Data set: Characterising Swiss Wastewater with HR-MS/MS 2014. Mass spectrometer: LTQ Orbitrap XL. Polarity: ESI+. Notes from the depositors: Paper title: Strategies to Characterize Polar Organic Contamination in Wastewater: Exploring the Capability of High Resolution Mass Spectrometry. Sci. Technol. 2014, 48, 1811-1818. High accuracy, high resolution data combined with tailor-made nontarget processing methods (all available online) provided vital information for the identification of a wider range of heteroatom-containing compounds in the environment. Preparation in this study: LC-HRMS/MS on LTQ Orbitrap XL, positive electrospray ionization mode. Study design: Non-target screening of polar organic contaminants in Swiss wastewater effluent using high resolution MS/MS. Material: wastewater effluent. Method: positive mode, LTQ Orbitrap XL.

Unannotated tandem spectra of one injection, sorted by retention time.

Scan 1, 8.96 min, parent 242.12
{"MZ": [104.8692,157.9867,185.9436,196.0835,197.9797,199.9319,214.1667,224.0127,224.9116,227.0928],
 "h": [92,26,100,29,81,75,19,94,20,16]}

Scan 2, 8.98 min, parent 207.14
{"MZ": [72.9443,130.9759,132.9884,146.9670,150.9652,160.9648,164.8812,174.9373,178.9931,188.9552],
 "h": [8,20,18,10,13,61,100,9,23,54]}

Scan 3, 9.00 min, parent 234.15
{"MZ": [143.9083,173.9039,188.1021,191.0138,191.9149,198.7691,201.9093,206.1222,216.0255,216.9454],
 "h": [17,5,5,14,6,3,4,9,100,20]}

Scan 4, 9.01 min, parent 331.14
{"MZ": [267.1209,268.9492,271.0869,285.1197,287.0251,288.9675,295.0644,299.0740,303.1720,313.0192],
 "h": [7,7,13,26,14,8,14,9,13,100]}

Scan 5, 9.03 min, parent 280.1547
{"MZ": [203.0896,217.0062,234.0139,238.1001,244.0063,244.8632,247.9826,261.9693,262.8521],
 "h": [2,3,4,4,4,24,5,28,100]}

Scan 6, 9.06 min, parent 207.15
{"MZ": [71.9615,72.9517,130.8425,132.9297,151.0932,160.9898,164.8877,174.9191,179.0413,188.9515],
 "h": [13,10,20,23,12,81,100,12,21,63]}

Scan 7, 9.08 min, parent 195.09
{"MZ": [89.0509,135.0862,138.0194,138.9439,149.0363,151.0615,153.0105,165.8216,167.1071,177.0443],
 "h": [13,35,100,11,22,12,19,13,30,82]}

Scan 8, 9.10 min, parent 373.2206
{"MZ": [297.2040,313.1208,315.0203,329.0437,333.0687,339.2275,342.9927,346.8695,356.9893,357.9084],
 "h": [5,6,4,16,6,8,5,8,100,11]}

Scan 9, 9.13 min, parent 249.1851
{"MZ": [132.9705,146.9502,164.9435,172.9622,188.9288,190.9905,202.9834,205.0322,207.0074,230.9670],
 "h": [11,9,14,10,20,13,21,16,16,100]}

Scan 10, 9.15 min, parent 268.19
{"MZ": [204.9329,222.1210,224.1040,225.9886,231.9965,233.0341,240.0133,250.1049,250.9045,253.0872],
 "h": [76,7,7,19,4,23,7,64,100,4]}

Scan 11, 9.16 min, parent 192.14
{"MZ": [97.9602,115.9275,118.9124,149.9102,155.9446,164.0517,174.0189,174.8809],
 "h": [2,4,20,13,12,2,100,7]}

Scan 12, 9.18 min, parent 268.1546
{"MZ": [150.9339,204.9227,222.0837,224.1197,225.9859,233.0040,235.9548,249.9857,251.0403,253.0894],
 "h": [7,100,12,6,18,32,6,75,93,8]}
